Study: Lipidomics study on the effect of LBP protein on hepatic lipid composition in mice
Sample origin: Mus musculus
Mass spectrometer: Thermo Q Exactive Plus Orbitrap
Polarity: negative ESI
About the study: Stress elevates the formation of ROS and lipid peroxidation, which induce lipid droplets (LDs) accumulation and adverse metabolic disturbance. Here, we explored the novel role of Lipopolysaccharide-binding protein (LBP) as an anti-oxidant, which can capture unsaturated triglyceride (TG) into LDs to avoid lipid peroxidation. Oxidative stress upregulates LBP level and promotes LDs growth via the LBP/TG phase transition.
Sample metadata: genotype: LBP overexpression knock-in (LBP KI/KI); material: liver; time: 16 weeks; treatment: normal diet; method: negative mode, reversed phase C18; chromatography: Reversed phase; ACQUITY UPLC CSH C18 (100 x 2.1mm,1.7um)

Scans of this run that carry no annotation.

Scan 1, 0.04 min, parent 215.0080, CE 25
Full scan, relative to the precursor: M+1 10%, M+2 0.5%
215.0078 100
215.0565 1
215.0467 1
214.9584 1
215.1274 1

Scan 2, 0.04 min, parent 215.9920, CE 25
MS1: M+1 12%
215.9914 100
144.0072 3

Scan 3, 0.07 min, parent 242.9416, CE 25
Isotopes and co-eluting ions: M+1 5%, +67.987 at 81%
174.9542 100
146.9592 31

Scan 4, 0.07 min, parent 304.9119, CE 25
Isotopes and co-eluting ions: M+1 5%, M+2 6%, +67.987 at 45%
174.9542 100
146.9592 17
304.9117 4
158.9771 2

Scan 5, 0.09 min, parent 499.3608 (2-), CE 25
499.3617 100
255.2303 99
125.0954 83
294.8856 81
243.1221 54
261.1330 48
187.0954 44
304.9121 31
362.8772 28
174.9543 26
301.5418 19
227.6719 17
227.6474 17
250.8951 16

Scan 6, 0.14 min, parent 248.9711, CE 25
180.9103 100
248.9712 92
112.9838 85
198.9206 5
220.9041 4
152.9153 4
136.9081 4

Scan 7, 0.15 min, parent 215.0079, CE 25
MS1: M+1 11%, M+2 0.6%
215.0078 100
214.9581 1
215.0558 1
215.1261 1

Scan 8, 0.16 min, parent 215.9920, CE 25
215.9915 100
144.0071 2

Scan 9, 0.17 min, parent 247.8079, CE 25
247.8076 100
85.9325 4
227.1886 3

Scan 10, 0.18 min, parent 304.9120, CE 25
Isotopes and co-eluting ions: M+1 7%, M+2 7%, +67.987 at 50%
174.9542 100
146.9593 17
304.9118 4
158.9766 2

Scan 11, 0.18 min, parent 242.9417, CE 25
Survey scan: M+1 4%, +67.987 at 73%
174.9542 100
146.9593 27

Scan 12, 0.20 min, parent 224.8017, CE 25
224.8015 100
126.9031 6

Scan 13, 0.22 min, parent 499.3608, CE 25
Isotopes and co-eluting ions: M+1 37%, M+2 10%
255.2311 100
125.0952 93
294.8856 88
187.0959 52
499.3636 44
261.1322 39
243.1210 37
174.9538 30
304.9110 18
164.9246 17
362.8747 15
226.9653 13
158.9770 12
196.9624 10

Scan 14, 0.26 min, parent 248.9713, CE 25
180.9103 100
112.9838 83
248.9712 80
198.9207 5
136.9078 4
220.9028 3
152.9154 3

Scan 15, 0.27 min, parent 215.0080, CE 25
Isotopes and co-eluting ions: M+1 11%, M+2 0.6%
215.0078 100
215.0573 1
214.9593 1
215.0465 1

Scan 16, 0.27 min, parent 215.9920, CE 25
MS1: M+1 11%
215.9914 100
144.0070 3

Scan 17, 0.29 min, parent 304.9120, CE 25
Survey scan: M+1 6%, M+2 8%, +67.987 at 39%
174.9541 100
146.9592 17
304.9123 4
158.9766 3

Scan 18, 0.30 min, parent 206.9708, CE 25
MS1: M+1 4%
162.9809 100
206.9709 45
118.9912 16
121.0276 2
161.0435 2

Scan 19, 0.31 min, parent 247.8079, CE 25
247.8079 100
174.0837 2
239.7766 2

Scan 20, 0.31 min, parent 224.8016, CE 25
224.8015 100
126.9031 6

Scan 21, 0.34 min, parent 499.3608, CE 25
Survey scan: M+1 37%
255.2309 100
125.0954 77
294.8856 64
187.0954 48
261.1321 47
499.3618 42
243.1214 34
174.9539 21
164.9262 16
304.9122 16
250.8940 10
362.8734 9
158.9767 8
173.1357 8

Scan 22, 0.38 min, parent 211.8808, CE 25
126.9032 100
211.8806 23

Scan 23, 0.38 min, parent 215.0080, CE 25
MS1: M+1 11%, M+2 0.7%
215.0079 100
215.0565 1
215.0470 1
215.1257 1
214.9587 1

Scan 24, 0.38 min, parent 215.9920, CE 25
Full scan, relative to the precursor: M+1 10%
215.9915 100
144.0072 2

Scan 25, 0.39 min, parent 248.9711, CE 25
248.9711 100
180.9102 85
112.9837 76
198.9209 4
136.9079 3
152.9156 3
220.9037 3

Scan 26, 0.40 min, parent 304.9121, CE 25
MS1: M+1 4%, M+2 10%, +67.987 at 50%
174.9539 100
146.9590 17
304.9119 4

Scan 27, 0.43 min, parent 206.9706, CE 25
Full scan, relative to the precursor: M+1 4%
162.9808 100
206.9708 46
118.9912 16
161.0434 2

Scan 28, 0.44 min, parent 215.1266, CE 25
215.0077 100
215.0567 1
215.1257 1
215.0467 1
214.9592 1

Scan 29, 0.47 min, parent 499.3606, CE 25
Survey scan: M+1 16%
255.2306 100
125.0952 91
294.8871 77
187.0953 51
243.1220 47
261.1323 39
499.3608 36
174.9541 21
250.8963 21
304.9101 21
362.8778 19
164.9247 12
126.9029 10
168.0328 10

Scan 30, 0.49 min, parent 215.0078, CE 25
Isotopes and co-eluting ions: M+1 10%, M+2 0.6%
215.0077 100
215.0568 1
214.9592 1
215.0463 1

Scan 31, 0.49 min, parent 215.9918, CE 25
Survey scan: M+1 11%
215.9912 100
144.0070 2

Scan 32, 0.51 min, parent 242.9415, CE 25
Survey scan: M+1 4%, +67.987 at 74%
174.9542 100
146.9593 31

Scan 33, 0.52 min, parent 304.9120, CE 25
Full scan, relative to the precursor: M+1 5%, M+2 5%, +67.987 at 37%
174.9542 100
146.9593 17
304.9119 4
158.9765 3

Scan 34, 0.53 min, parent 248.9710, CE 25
248.9713 100
180.9103 78
112.9838 75
198.9213 4
220.9027 2
152.9161 2
180.9715 2
136.9080 2
168.0378 2

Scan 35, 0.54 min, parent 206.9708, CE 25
162.9810 100
206.9709 48
118.9912 15
121.0273 2

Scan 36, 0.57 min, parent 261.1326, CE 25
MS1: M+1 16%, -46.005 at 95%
187.0956 100
125.0953 48
261.1338 45
126.9032 30
214.9249 18
90.9318 8
86.0425 4
159.0639 4

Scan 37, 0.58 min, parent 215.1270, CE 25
215.0078 100
215.0569 1
215.1262 1
215.0468 1
214.9691 1
214.9594 1

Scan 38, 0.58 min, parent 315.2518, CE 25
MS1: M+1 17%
315.2515 100
178.9461 2
287.2217 2
268.9027 2
112.9838 2
297.2414 2
246.9435 2
81.9189 1

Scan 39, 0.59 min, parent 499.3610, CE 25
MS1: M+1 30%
125.0953 100
255.2317 95
294.8864 65
261.1321 57
243.1220 53
187.0964 47
499.3607 44
174.9542 22
304.9128 17
250.8980 16
187.1134 10
117.9095 10
155.0569 9
112.8684 8

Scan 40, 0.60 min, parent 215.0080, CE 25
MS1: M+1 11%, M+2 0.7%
215.0078 100
215.0566 1
215.1263 1
215.0470 1

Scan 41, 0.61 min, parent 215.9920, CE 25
215.9916 100
144.0069 2

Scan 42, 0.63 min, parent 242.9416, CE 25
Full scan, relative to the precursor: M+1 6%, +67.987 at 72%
174.9541 100
146.9592 29

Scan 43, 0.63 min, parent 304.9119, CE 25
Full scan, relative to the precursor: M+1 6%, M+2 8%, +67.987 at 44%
174.9541 100
146.9592 18
304.9124 4
158.9762 3

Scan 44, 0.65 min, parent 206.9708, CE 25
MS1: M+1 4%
162.9810 100
206.9709 44
118.9913 16
121.0276 3

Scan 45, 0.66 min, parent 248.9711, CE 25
248.9712 100
112.9838 94
180.9103 91
198.9206 5
226.8435 4
220.9023 3
136.9077 3
152.9161 2

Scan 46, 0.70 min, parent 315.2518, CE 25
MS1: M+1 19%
315.2516 100
178.9478 5
112.9837 3
287.2199 2
297.2397 2
246.9439 2
236.0089 1
114.8854 1
208.9604 1

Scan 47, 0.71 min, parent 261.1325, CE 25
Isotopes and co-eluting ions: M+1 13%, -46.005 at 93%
187.0957 100
261.1329 52
125.0953 37
214.9244 21
126.9031 17
90.9319 6
146.9220 6
217.1218 5
244.8544 4
78.0797 4
144.8899 4
103.1099 4

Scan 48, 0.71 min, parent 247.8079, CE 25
247.8077 100
173.1806 3
206.2448 3
179.9022 3
168.0369 3
110.9297 3
178.1286 3

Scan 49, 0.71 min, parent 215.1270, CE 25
215.0078 100
215.0563 1
215.0468 1
214.9584 1
215.1259 1

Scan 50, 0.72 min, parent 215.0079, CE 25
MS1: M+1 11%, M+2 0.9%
215.0078 100
215.0563 1
215.0470 1
214.9583 1
215.1256 1

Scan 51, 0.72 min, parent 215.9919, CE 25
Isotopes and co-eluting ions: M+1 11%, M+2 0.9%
215.9916 100
144.0071 2

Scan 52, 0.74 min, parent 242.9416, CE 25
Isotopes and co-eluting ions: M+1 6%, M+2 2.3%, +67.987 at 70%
174.9541 100
146.9592 26

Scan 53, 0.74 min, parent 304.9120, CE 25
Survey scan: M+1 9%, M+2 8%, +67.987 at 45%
174.9541 100
146.9592 16
304.9108 4

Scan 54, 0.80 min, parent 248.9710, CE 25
248.9713 100
112.9838 58
180.9101 49
136.9081 4
198.9210 2
152.9164 2
220.9038 2
110.9228 1
245.9230 1

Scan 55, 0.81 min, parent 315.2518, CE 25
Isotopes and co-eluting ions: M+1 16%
315.2516 100
178.9467 4
246.8822 3
227.2253 3
287.2220 2
112.9836 2
268.8987 2
246.9430 2
227.2475 1
297.2390 1
102.8506 1
143.1073 1

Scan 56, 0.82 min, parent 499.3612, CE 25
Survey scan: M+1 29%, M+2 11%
255.2307 100
125.0951 88
294.8863 67
187.0959 56
261.1316 52
499.3612 45
243.1209 38
174.9536 29
304.9128 21
164.9250 19
362.8752 18
226.9636 15
250.8918 11
220.0639 10

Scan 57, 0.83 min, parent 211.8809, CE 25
126.9031 100
211.8804 23
183.9538 2

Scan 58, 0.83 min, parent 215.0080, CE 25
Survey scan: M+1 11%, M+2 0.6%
215.0078 100
215.0468 1
214.9581 1
215.0560 1

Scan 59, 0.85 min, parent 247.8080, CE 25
247.8079 100
248.0556 14
247.8358 10
248.1269 7

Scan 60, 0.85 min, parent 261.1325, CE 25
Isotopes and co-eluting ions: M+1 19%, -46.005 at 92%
126.9031 100
187.0956 95
261.1337 48
125.0955 39
214.9247 15
216.9393 5
217.1213 5
118.8980 3

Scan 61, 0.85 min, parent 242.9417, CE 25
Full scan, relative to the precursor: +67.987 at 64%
174.9541 100
146.9592 26

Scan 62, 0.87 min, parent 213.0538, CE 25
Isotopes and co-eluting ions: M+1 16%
213.0538 100
169.1212 34
169.0856 24
195.1010 13
151.1127 12
184.9495 9
144.8676 9

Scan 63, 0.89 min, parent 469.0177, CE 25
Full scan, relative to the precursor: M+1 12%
126.9031 100
126.0013 4

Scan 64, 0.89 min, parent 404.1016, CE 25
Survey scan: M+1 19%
367.9246 100
226.9349 33
255.8986 25
80.9313 13
197.8930 13

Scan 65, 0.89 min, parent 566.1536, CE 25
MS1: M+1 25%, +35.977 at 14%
363.1402 100
233.7410 95
301.5290 93
382.9322 87
106.8023 86
170.2420 81
197.2843 74

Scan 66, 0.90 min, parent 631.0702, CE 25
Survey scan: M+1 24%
126.9031 100
124.0055 39
126.0011 37
124.9895 4
125.0089 3
595.0495 3
127.0052 3
126.9854 2
473.0150 2
79.9554 2

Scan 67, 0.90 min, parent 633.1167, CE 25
383.1164 100
161.0443 93
467.0713 92
126.9033 78
421.0619 55
110.9331 50
106.1024 44
306.9273 43
262.8566 41

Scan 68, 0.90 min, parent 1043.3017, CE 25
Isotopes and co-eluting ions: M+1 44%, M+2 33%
539.1347 100
161.0436 65
383.1167 27
179.0540 21
341.1064 19
425.1269 17
101.0226 13
221.0646 8
701.1893 7
263.0749 7
143.0332 5
97.0278 5
281.0864 5
443.1367 5

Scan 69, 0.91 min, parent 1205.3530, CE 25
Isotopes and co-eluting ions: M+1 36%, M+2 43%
701.1865 100
161.0436 100
545.1697 61
341.1069 45
179.0543 32
383.1178 30
101.0226 22
425.1268 21
587.1797 20
503.1573 15
226.7936 14
443.1376 13
539.1322 12
281.0860 10

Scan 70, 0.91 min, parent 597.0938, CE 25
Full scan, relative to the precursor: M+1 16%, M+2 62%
92.9263 100

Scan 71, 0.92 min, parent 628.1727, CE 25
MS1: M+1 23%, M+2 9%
124.0055 100
79.9556 4

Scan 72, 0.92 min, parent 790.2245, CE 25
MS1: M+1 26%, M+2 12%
124.0055 100
79.9556 6
790.2256 4

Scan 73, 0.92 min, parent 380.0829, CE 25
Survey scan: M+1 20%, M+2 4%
380.0840 100
161.0434 68
162.0471 65
222.0677 43
101.0225 38
179.0538 38
180.0576 34
89.0226 22
221.0656 20
102.0258 17
113.0226 14
264.0786 14
119.0334 13
144.0365 13

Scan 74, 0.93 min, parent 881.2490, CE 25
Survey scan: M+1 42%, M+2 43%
539.1342 100
161.0437 81
383.1167 33
179.0540 27
341.1075 24
101.0228 19
425.1283 18
221.0647 11
143.0331 9
281.0859 8
214.0468 6
89.0228 6
443.1373 6
377.0802 6

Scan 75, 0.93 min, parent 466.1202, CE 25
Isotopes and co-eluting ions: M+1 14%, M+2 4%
124.0055 100
79.9553 3

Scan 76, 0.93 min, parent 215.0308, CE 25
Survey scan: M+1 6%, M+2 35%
215.0303 100
89.0228 8

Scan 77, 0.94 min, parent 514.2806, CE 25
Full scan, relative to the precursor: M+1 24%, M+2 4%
514.2805 100
128.5663 1

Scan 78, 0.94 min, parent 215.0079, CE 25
215.0081 100
89.0226 1

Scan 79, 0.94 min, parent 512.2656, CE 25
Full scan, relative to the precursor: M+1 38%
512.2650 100
128.0624 1
128.0744 1

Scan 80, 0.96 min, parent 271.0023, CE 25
124.0055 100
271.0025 7
173.0072 5
217.9293 4

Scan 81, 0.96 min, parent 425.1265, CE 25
221.0647 100
161.0436 62
101.0226 59
179.0541 44
89.0226 35
113.0225 25
119.0330 21
143.0331 21
97.0276 20
134.0454 10
425.1213 7
83.0121 7
263.0753 7
115.0382 6

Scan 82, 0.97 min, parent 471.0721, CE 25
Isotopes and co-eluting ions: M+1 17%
128.9576 100
161.0436 45
221.0646 36
305.0258 26
179.0544 24
128.0334 24
101.0224 16
129.0370 13
89.0227 9
143.0333 8
263.0743 6
113.0226 6
119.0337 6
97.0639 6

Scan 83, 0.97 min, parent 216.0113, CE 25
216.0113 100
173.0913 4
144.0071 3
180.0583 1
90.0262 1
120.0368 1
114.0258 1
89.0228 1
131.0802 1

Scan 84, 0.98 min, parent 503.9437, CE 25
161.0436 100
101.0226 74
179.0543 39
221.0645 39
97.0279 30
89.0227 25
162.0469 25
384.1218 22
143.0327 18
383.1180 17
222.0676 16
113.0226 12
119.0332 12
83.0121 12

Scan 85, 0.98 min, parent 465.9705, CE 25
124.0055 100
79.9555 2

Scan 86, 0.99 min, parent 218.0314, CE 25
88.0387 100
146.0803 45
218.0322 2

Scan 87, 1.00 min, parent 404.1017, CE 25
124.0059 100
191.9924 41
189.0673 41
374.1721 40
183.9613 35
171.9877 30
394.0420 28
168.0394 28
89.0230 27

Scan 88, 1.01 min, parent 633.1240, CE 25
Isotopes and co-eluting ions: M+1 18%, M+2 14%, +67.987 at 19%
383.1165 100
161.0436 87
467.0782 34
179.0545 33
128.9575 27
101.0223 22
341.1046 17
221.0656 12
143.0338 12
305.0258 12
263.0740 7
425.1275 6
119.0333 6
97.0282 6

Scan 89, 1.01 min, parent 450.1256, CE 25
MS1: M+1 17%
108.0107 100
161.0435 34
101.0227 19
179.0543 19
221.0646 17
89.0228 8
143.0331 7
113.0225 6
97.0281 5
119.0332 5
124.0054 4
263.0747 4

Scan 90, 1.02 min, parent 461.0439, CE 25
118.9289 100
118.0493 27
294.9958 18
377.0833 16
161.0440 15
119.0333 12
221.0654 11
89.0227 10
101.0229 9
157.0107 8
119.0522 8
213.0602 8
110.9324 8

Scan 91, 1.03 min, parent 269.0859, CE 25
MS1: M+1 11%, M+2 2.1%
89.0227 100
119.0334 2
